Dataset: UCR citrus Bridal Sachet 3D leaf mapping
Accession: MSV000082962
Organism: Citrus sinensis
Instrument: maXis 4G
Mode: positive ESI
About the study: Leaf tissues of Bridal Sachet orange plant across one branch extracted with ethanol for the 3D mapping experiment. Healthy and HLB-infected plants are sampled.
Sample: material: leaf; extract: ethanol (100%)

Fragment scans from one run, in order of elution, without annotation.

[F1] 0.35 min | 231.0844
productMz: [113.9592, 116.0721, 120.0781, 128.0246, 144.1098, 150.9723, 152.9972, 153.0738, 155.1510, 168.0271, 168.9778, 170.9944, 177.9949, 179.0196, 182.0280, 189.0339, 191.0430, 201.9668, 207.0044, 209.0551, 213.1543, 231.0868]
relInt: [59, 145, 64, 31, 70, 55, 40, 44, 33, 51, 51, 112, 64, 33, 64, 42, 42, 42, 35, 73, 46, 1000]

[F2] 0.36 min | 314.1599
productMz: [86.0638, 101.0577, 121.0636, 122.0665, 134.0697, 134.1172, 137.0811, 144.1033, 145.1047, 146.0831, 146.1066, 149.0589, 150.0920, 151.0983, 152.1094, 173.0442, 183.1099, 247.0470, 270.9452, 285.0884, 291.0126, 291.1247, 297.0945, 301.9892, 312.0247, 314.1585]
relInt: [53, 80, 568, 50, 46, 53, 50, 301, 269, 41, 105, 59, 87, 57, 148, 50, 50, 57, 41, 73, 64, 62, 50, 66, 37, 1000]

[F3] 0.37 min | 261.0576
productMz: [83.0467, 84.0817, 98.9933, 101.0247, 134.0557, 142.0356, 145.1059, 154.0446, 162.9655, 164.9163, 173.9605, 177.0352, 200.9822, 243.0456, 245.0700, 261.0583]
relInt: [94, 101, 91, 73, 110, 85, 52, 94, 70, 40, 61, 73, 61, 101, 122, 1000]

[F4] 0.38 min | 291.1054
productMz: [80.9716, 85.0310, 129.0612, 143.8765, 159.9992, 167.0191, 173.0947, 202.9822, 213.0536, 235.0280, 242.0482, 283.0760, 291.1079]
relInt: [68, 168, 93, 54, 111, 43, 86, 79, 125, 90, 125, 129, 1000]

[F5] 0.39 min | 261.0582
productMz: [128.9965, 155.9000, 161.9570, 170.0496, 170.9560, 187.9962, 191.0416, 203.0524, 216.0352, 218.9772, 227.1690, 232.0164, 243.0462, 243.1161, 243.1702, 245.0067, 261.0573]
relInt: [90, 80, 67, 67, 67, 57, 94, 64, 74, 43, 97, 87, 64, 97, 134, 60, 1000]

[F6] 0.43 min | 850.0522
productMz: [127.0440, 153.0749, 167.9364, 175.0643, 180.9711, 182.9741, 230.9963, 234.9937, 237.9436, 243.0666, 264.9398, 283.0470, 299.9327, 350.0441, 357.9552, 391.9438, 427.9836, 481.7649, 514.8974, 532.8375, 533.0777, 535.2299, 546.9389, 561.1501, 611.0281, 619.9164, 637.0609, 654.8193, 655.9764, 675.9855, 678.0117, 807.9983, 808.0697, 809.0025, 810.0036, 850.0443]
relInt: [105, 105, 117, 117, 86, 109, 137, 86, 90, 121, 102, 98, 86, 102, 94, 129, 90, 86, 102, 113, 90, 102, 90, 113, 129, 176, 121, 98, 121, 129, 125, 1000, 156, 379, 102, 184]

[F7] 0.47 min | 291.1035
productMz: [99.0738, 155.0172, 172.9802, 191.9666, 201.0077, 246.9743, 256.0284, 274.1035, 289.0775, 291.1034]
relInt: [91, 70, 49, 103, 103, 70, 103, 53, 99, 1000]

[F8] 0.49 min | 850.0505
productMz: [245.9224, 268.1245, 269.9554, 289.0961, 309.9865, 320.9301, 323.9071, 327.8741, 337.9512, 411.9149, 413.0539, 413.8636, 434.0130, 459.9971, 471.9569, 473.9572, 544.1317, 566.9241, 571.9635, 572.2983, 583.9784, 597.9427, 603.3179, 606.7355, 613.3174, 631.0236, 693.9947, 710.0065, 721.4662, 743.9542, 760.0213, 807.8736, 807.9426, 808.0034, 808.8528, 809.0248]
relInt: [94, 78, 68, 65, 58, 101, 65, 104, 58, 62, 97, 78, 78, 55, 68, 62, 55, 58, 81, 68, 58, 78, 114, 88, 78, 75, 68, 58, 110, 62, 101, 78, 65, 1000, 58, 224]

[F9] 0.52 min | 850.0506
productMz: [185.9434, 198.9781, 208.9652, 212.9101, 243.9447, 245.9357, 299.9645, 319.9305, 320.9143, 340.9213, 389.9389, 392.9353, 414.1860, 537.0331, 543.8795, 547.5386, 559.1539, 571.7516, 581.9779, 590.0450, 605.5675, 611.8661, 631.4678, 653.9932, 675.9960, 676.0534, 693.9926, 720.8957, 765.9700, 787.8691, 789.9492, 793.0333, 808.0018, 808.9869, 809.0798, 850.0544]
relInt: [65, 62, 48, 65, 45, 135, 56, 101, 56, 45, 48, 62, 104, 79, 65, 54, 68, 73, 65, 54, 51, 73, 54, 65, 121, 54, 101, 62, 48, 121, 62, 48, 1000, 90, 48, 214]

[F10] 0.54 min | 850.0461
productMz: [204.0387, 210.9189, 243.9376, 244.9273, 246.9148, 247.9356, 253.9841, 264.9907, 265.0285, 266.9240, 267.9523, 270.0506, 330.8795, 338.9969, 371.0096, 431.9308, 438.9978, 468.9830, 510.7646, 538.8417, 545.8774, 564.0006, 565.9604, 675.9779, 676.9881, 677.9581, 700.7732, 712.9210, 727.8517, 766.9415, 807.9988, 808.9978, 809.1944, 810.0085, 812.8498, 850.0547]
relInt: [87, 55, 67, 73, 58, 47, 84, 70, 52, 55, 90, 87, 55, 70, 64, 44, 73, 55, 55, 47, 55, 58, 58, 122, 58, 55, 81, 76, 73, 81, 1000, 195, 67, 90, 52, 128]

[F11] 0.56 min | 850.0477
productMz: [173.9927, 175.9875, 181.0154, 234.9631, 245.9332, 248.9260, 256.9673, 303.0553, 357.9384, 359.9438, 365.1144, 366.1148, 389.0899, 404.0258, 428.9381, 449.9491, 451.9311, 451.9665, 474.9791, 545.9831, 568.8038, 589.0090, 632.0134, 661.9349, 675.9821, 676.9472, 692.3091, 696.7130, 730.6191, 735.9371, 736.6207, 741.0587, 807.9954, 808.0977, 810.0088, 850.0398]
relInt: [76, 58, 91, 58, 76, 91, 80, 51, 58, 62, 98, 65, 65, 98, 98, 65, 58, 69, 62, 58, 76, 65, 116, 58, 214, 112, 72, 58, 62, 65, 83, 54, 1000, 80, 62, 239]

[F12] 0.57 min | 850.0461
productMz: [151.0090, 179.0661, 182.9665, 226.9766, 232.9249, 241.9461, 317.9394, 319.0288, 322.9617, 339.9485, 348.9727, 366.9330, 377.1006, 418.9021, 436.8233, 491.9862, 514.8659, 523.9495, 543.9756, 544.7299, 608.0461, 609.0594, 639.0425, 656.0047, 675.9939, 676.9831, 677.9504, 696.4091, 705.4855, 714.7892, 726.4480, 753.9593, 807.8031, 807.9985, 808.9911, 850.0391]
relInt: [113, 104, 108, 87, 87, 212, 74, 82, 78, 134, 74, 78, 108, 87, 130, 95, 74, 182, 87, 74, 165, 87, 113, 82, 82, 143, 87, 87, 104, 104, 87, 82, 121, 1000, 117, 225]

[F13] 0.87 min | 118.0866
productMz: [113.9617, 115.5051, 116.4813, 118.0867]
relInt: [54, 203, 153, 1000]

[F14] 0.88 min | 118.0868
productMz: [92.0506, 115.5041, 118.0849]
relInt: [51, 134, 1000]

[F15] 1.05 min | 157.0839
productMz: [106.9930, 112.0275, 131.9727, 153.1414, 157.0832]
relInt: [60, 85, 63, 53, 1000]

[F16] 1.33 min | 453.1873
productMz: [103.0369, 134.0687, 149.0492, 160.0743, 161.0846, 177.0066, 177.0555, 196.0576, 206.9807, 207.0527, 243.0814, 248.0347, 276.1473, 291.0765, 324.9164, 325.9725, 327.0924, 333.0131, 334.9683, 337.6944, 362.0767, 363.0161, 364.1472, 364.8944, 367.1888, 370.8829, 379.0792, 380.8825, 393.1031, 408.1200, 409.1886, 438.1304, 451.1696, 453.1924]
relInt: [42, 93, 61, 260, 54, 83, 122, 109, 93, 70, 64, 61, 106, 45, 61, 70, 51, 64, 54, 119, 80, 90, 45, 77, 103, 45, 93, 64, 70, 38, 48, 67, 54, 1000]

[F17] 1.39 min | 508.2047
productMz: [139.0393, 145.0532, 165.0544, 166.0646, 171.0429, 177.0511, 190.0804, 197.0606, 203.0710, 211.0273, 215.0696, 220.0753, 233.0816, 243.0509, 258.0749, 277.0030, 297.0539, 307.0772, 311.1104, 312.1137, 315.0448, 327.1394, 329.1196, 330.1345, 337.0278, 337.0522, 350.0106, 367.0342, 391.0547, 391.1100, 422.4075, 485.0712, 485.1287, 490.7614, 506.5844, 508.2077]
relInt: [98, 186, 98, 93, 147, 93, 127, 127, 255, 152, 137, 127, 98, 127, 83, 98, 172, 132, 1000, 201, 88, 88, 250, 78, 78, 83, 157, 78, 74, 123, 142, 74, 98, 201, 152, 103]

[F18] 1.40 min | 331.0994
productMz: [90.0831, 91.0545, 105.0324, 106.0379, 147.0272, 149.0577, 153.0578, 190.9400, 191.0704, 193.0374, 211.9934, 233.9760, 237.0808, 245.0466, 245.9589, 249.0721, 251.0895, 253.0056, 271.0887, 274.0769, 275.0863, 279.0542, 286.0161, 287.1151, 297.0628, 298.0674, 301.2012, 311.0188, 311.0822, 311.1096, 312.1197, 313.1364, 318.9271, 331.0982]
relInt: [48, 65, 1000, 63, 97, 110, 36, 42, 37, 31, 40, 37, 34, 37, 36, 40, 92, 36, 31, 32, 55, 37, 50, 87, 236, 52, 50, 37, 103, 136, 69, 52, 34, 430]

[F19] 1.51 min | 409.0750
productMz: [83.0522, 99.0451, 120.0714, 129.0544, 133.0910, 145.0289, 147.0431, 149.0609, 162.0350, 162.0580, 177.0547, 178.0597, 187.0196, 199.0368, 200.0395, 222.9506, 224.0670, 233.0268, 235.0354, 235.9916, 266.9983, 272.7574, 273.0939, 285.0183, 307.0994, 315.0884, 358.1703, 365.2636, 381.1254, 384.9809, 391.0808, 407.1412, 407.2316, 409.0772]
relInt: [56, 67, 59, 83, 53, 216, 75, 125, 51, 67, 704, 115, 67, 141, 69, 61, 45, 227, 45, 51, 61, 56, 53, 59, 93, 53, 53, 32, 40, 51, 75, 32, 40, 1000]

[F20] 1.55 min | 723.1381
productMz: [128.0698, 128.1087, 145.0264, 158.0966, 163.0332, 171.1350, 177.0525, 178.0608, 179.0102, 199.0380, 233.0277, 235.0073, 243.0748, 255.0157, 288.0460, 297.0737, 317.0333, 325.0020, 325.1097, 337.0175, 337.0541, 338.0364, 338.0663, 339.0627, 373.1140, 403.0008, 409.0759, 410.0818, 411.0844, 428.9389, 462.0006, 515.8766, 556.0251, 563.0900, 617.0714, 689.1850]
relInt: [42, 67, 85, 40, 69, 52, 327, 158, 60, 215, 423, 46, 44, 42, 52, 42, 42, 52, 52, 40, 196, 50, 54, 46, 44, 44, 1000, 250, 83, 67, 40, 42, 54, 50, 46, 42]

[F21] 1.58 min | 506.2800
productMz: [89.0593, 90.0697, 133.0663, 133.0843, 145.0315, 177.0587, 177.1134, 203.0598, 239.1500, 240.1487, 283.1746, 325.1468, 327.2021, 328.2065, 329.2055, 349.1838, 353.0442, 469.0199, 489.2451]
relInt: [130, 39, 34, 159, 39, 43, 92, 37, 77, 32, 35, 33, 1000, 201, 39, 55, 33, 33, 38]

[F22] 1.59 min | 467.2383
productMz: [115.0334, 160.0760, 177.0533, 178.0592, 183.0836, 202.0782, 221.1241, 222.9764, 235.0180, 235.9558, 235.9949, 242.9695, 245.9849, 283.0090, 287.0524, 301.0848, 302.9801, 303.0349, 303.1777, 305.1363, 322.1248, 322.9540, 326.1063, 342.1373, 370.0018, 372.1086, 385.0386, 406.0618, 406.9624, 406.9965, 408.0371, 410.1449, 425.0342, 461.0481, 464.2019, 467.2325]
relInt: [47, 61, 89, 97, 66, 68, 53, 82, 66, 113, 61, 47, 50, 58, 47, 55, 47, 50, 50, 53, 50, 61, 87, 50, 55, 76, 53, 89, 58, 71, 66, 68, 155, 50, 82, 1000]

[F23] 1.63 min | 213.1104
productMz: [84.9597, 162.0072, 179.1075, 189.0484, 195.1197, 203.0393, 203.0717, 208.9964, 213.1119]
relInt: [65, 54, 68, 43, 127, 103, 78, 35, 1000]

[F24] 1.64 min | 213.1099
productMz: [92.9873, 114.0985, 123.0696, 132.0425, 135.1143, 162.0060, 177.1245, 178.1110, 188.9880, 189.9877, 195.1168, 196.1373, 197.1540, 203.0742, 213.1104]
relInt: [63, 87, 98, 79, 120, 52, 82, 44, 84, 82, 104, 101, 46, 63, 1000]

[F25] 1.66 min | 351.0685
productMz: [97.0635, 97.0763, 99.0818, 107.0843, 135.0603, 135.1180, 152.0374, 171.1147, 171.1377, 185.0210, 189.0397, 189.1445, 225.0620, 255.0081, 258.0014, 297.1747, 317.0905, 324.0664, 331.1303, 333.1064, 335.1429, 349.1822, 351.0657]
relInt: [108, 74, 71, 108, 68, 82, 85, 65, 128, 71, 48, 54, 65, 88, 54, 80, 51, 77, 80, 62, 54, 1000, 682]

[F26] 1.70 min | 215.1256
productMz: [106.9796, 164.1122, 213.1141, 215.1277]
relInt: [53, 70, 77, 1000]

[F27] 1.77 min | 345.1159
productMz: [85.0288, 91.0467, 93.0709, 105.0703, 110.0652, 130.0848, 175.1174, 178.1277, 181.1207, 185.0591, 199.0447, 237.0334, 239.1125, 243.0517, 252.0881, 271.0475, 273.0095, 293.0940, 301.1315, 305.9888, 311.0803, 345.1191]
relInt: [95, 87, 102, 102, 68, 64, 136, 72, 72, 99, 57, 106, 102, 110, 106, 64, 76, 61, 57, 64, 87, 1000]

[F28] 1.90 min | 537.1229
productMz: [86.0969, 171.0997, 175.0376, 181.0300, 181.1131, 183.0806, 193.0840, 223.1343, 249.0827, 258.9994, 263.0740, 271.0304, 290.1120, 296.0427, 300.9193, 314.1659, 325.0941, 332.0573, 376.0668, 383.1009, 385.1591, 391.1113, 399.0693, 422.1146, 431.0308, 431.1345, 436.6931, 445.1366, 451.1216, 453.6857, 454.9390, 466.1444, 496.1409, 501.1055, 515.0286, 537.1204]
relInt: [250, 119, 115, 99, 143, 131, 79, 83, 107, 159, 103, 111, 79, 83, 75, 115, 103, 79, 75, 111, 79, 131, 107, 119, 83, 79, 75, 83, 179, 107, 83, 83, 139, 75, 91, 1000]

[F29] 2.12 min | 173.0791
productMz: [111.0439, 130.0517, 148.9799, 149.9403, 149.9751, 155.1091, 156.9589, 173.0780]
relInt: [128, 94, 62, 115, 111, 76, 49, 1000]

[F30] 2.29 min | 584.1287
productMz: [97.0353, 282.0647, 283.0616, 313.0658, 320.0667, 325.0709, 339.0256, 359.0472, 365.0778, 369.0343, 375.0573, 387.0379, 391.0969, 394.2143, 397.0923, 398.0893, 401.0273, 405.0440, 411.0149, 411.0576, 417.0532, 417.1061, 432.0653, 433.1060, 437.0879, 455.0944, 458.0901, 467.1034, 489.0755, 509.6040, 511.0966, 517.4362, 518.1199, 518.6337, 565.1553, 584.1295]
relInt: [152, 147, 487, 686, 141, 141, 141, 335, 241, 278, 183, 257, 225, 183, 162, 141, 199, 262, 141, 314, 377, 141, 141, 246, 476, 1000, 188, 340, 241, 178, 141, 152, 199, 173, 497, 854]

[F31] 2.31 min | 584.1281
productMz: [117.0710, 178.0568, 200.0447, 219.0165, 224.1358, 283.0648, 307.0946, 313.0684, 317.0479, 324.1737, 335.0499, 337.0642, 343.1468, 365.0689, 387.0429, 405.0509, 406.0567, 408.0488, 416.1015, 417.0299, 419.0740, 422.1257, 433.1162, 437.0889, 455.0918, 458.0838, 466.5652, 510.1038, 513.0856, 518.0868, 524.6034, 528.5524, 537.1846, 565.1438, 582.2122, 584.1309]
relInt: [161, 180, 199, 211, 143, 255, 149, 255, 149, 193, 149, 199, 155, 211, 366, 224, 224, 180, 255, 168, 261, 161, 435, 484, 186, 186, 217, 211, 199, 391, 180, 155, 205, 354, 168, 1000]

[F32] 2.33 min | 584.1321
productMz: [111.0468, 125.0741, 137.0590, 212.0912, 220.0659, 241.0820, 248.0477, 256.0997, 257.0626, 258.1440, 265.1457, 273.1086, 280.0798, 295.0916, 317.2026, 335.0056, 337.2523, 353.0980, 372.0924, 384.3249, 415.8813, 417.1065, 430.9191, 434.0699, 456.0703, 461.1449, 464.9294, 473.1287, 491.0313, 493.0730, 502.6988, 516.1400, 531.1282, 541.2701, 566.1586, 581.1750]
relInt: [485, 394, 333, 409, 439, 379, 409, 379, 394, 606, 424, 379, 348, 348, 485, 530, 364, 515, 515, 439, 348, 364, 394, 394, 530, 409, 424, 364, 394, 379, 379, 348, 364, 500, 364, 1000]

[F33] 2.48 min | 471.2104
productMz: [89.0520, 160.0754, 178.9648, 215.0031, 225.1542, 227.1698, 239.1534, 259.0692, 264.1017, 274.0292, 283.1500, 287.1033, 303.0814, 303.1192, 305.0023, 305.0275, 307.8617, 316.0781, 325.0795, 335.0346, 345.0541, 345.1324, 352.1037, 364.1603, 377.0452, 407.0854, 427.0871, 439.0482, 449.0947, 469.2488, 471.2126]
relInt: [120, 90, 65, 140, 80, 95, 85, 95, 95, 245, 95, 110, 260, 115, 150, 115, 70, 185, 130, 75, 95, 75, 105, 95, 110, 85, 140, 70, 185, 140, 1000]

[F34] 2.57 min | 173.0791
productMz: [131.9318, 148.9762, 149.9374, 150.0134, 153.9554, 168.0301, 173.0760]
relInt: [80, 99, 65, 424, 57, 134, 1000]

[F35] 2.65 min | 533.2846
productMz: [121.1035, 145.0280, 160.0763, 163.0764, 193.1977, 202.1277, 203.0546, 205.0222, 206.0490, 209.0695, 211.1286, 219.0868, 221.0840, 227.0807, 242.9989, 256.1292, 273.1006, 278.1519, 303.2295, 311.1555, 321.2411, 326.1720, 341.1238, 348.9559, 351.1191, 352.1982, 359.0824, 378.1333, 384.0667, 411.2077, 442.1573, 476.1313, 496.9915, 531.1399, 531.2207, 533.2863]
relInt: [59, 52, 183, 67, 41, 57, 63, 39, 65, 59, 70, 63, 59, 74, 50, 80, 41, 70, 57, 43, 78, 72, 59, 48, 43, 57, 61, 48, 52, 46, 61, 41, 48, 46, 61, 1000]

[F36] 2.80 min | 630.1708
productMz: [85.0282, 129.0545, 147.0655, 153.0180, 177.0531, 281.0557, 285.0770, 303.0862, 304.0907, 331.1037, 345.0934, 359.0400, 377.0526, 378.0555, 395.0689, 414.1173, 431.1317, 447.1411, 449.1453, 450.1439, 465.1420, 466.1410, 476.1139, 477.1239, 483.1174, 521.0988, 611.1920, 630.1722]
relInt: [109, 55, 78, 105, 110, 34, 48, 1000, 91, 83, 62, 62, 110, 31, 74, 45, 97, 33, 219, 49, 221, 49, 360, 50, 38, 43, 71, 227]

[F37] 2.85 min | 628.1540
productMz: [121.0993, 123.0460, 167.0392, 171.0615, 207.0692, 225.1124, 275.0316, 291.1737, 301.0742, 302.0844, 303.0835, 304.0844, 323.2523, 344.0796, 360.2765, 375.0412, 385.0518, 395.0643, 397.0925, 399.0094, 399.0389, 399.0882, 402.0826, 426.8409, 449.1430, 451.1585, 465.1374, 473.0724, 493.1531, 502.5927, 516.3051, 538.2448, 553.9792, 573.3347, 595.2125, 605.6477]
relInt: [350, 350, 387, 450, 275, 288, 350, 325, 1000, 312, 413, 438, 275, 387, 363, 763, 350, 350, 400, 413, 312, 350, 312, 312, 688, 513, 638, 325, 312, 337, 413, 325, 288, 312, 312, 562]

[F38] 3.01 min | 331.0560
productMz: [107.0824, 135.0449, 149.0577, 158.9968, 161.0080, 181.0398, 184.0042, 202.1147, 207.0596, 227.0998, 237.0268, 255.0051, 261.9684, 285.9462, 303.0503, 311.1056, 313.0088, 317.0616, 323.1501, 329.1915]
relInt: [580, 500, 500, 580, 280, 500, 620, 600, 360, 500, 400, 380, 380, 380, 420, 560, 500, 460, 540, 1000]

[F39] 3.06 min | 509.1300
productMz: [95.0473, 117.0326, 133.1062, 143.0321, 147.0424, 165.0741, 173.0701, 175.0869, 190.9754, 191.0861, 196.1128, 208.0766, 235.1595, 245.0946, 256.0786, 263.1449, 271.0067, 278.9626, 289.1198, 305.9833, 307.1303, 318.1186, 350.1237, 368.1107, 373.8978, 385.1812, 392.1440, 398.0946, 410.0561, 440.0850, 451.1710, 452.1810, 469.1970, 488.6611, 494.1789, 495.1823]
relInt: [78, 75, 85, 96, 121, 114, 135, 75, 96, 139, 93, 75, 103, 100, 103, 146, 107, 110, 71, 78, 299, 71, 89, 100, 107, 114, 85, 103, 71, 93, 160, 142, 71, 75, 1000, 221]

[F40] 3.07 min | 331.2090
productMz: [133.1020, 149.0623, 181.0307, 236.0516, 237.1033, 243.0631, 253.1409, 268.9967, 282.9776, 286.1219, 300.9064, 302.9451, 315.0748, 317.0565, 323.1450, 329.1946, 331.2116]
relInt: [34, 237, 45, 43, 45, 36, 36, 60, 25, 43, 49, 38, 42, 29, 34, 472, 1000]
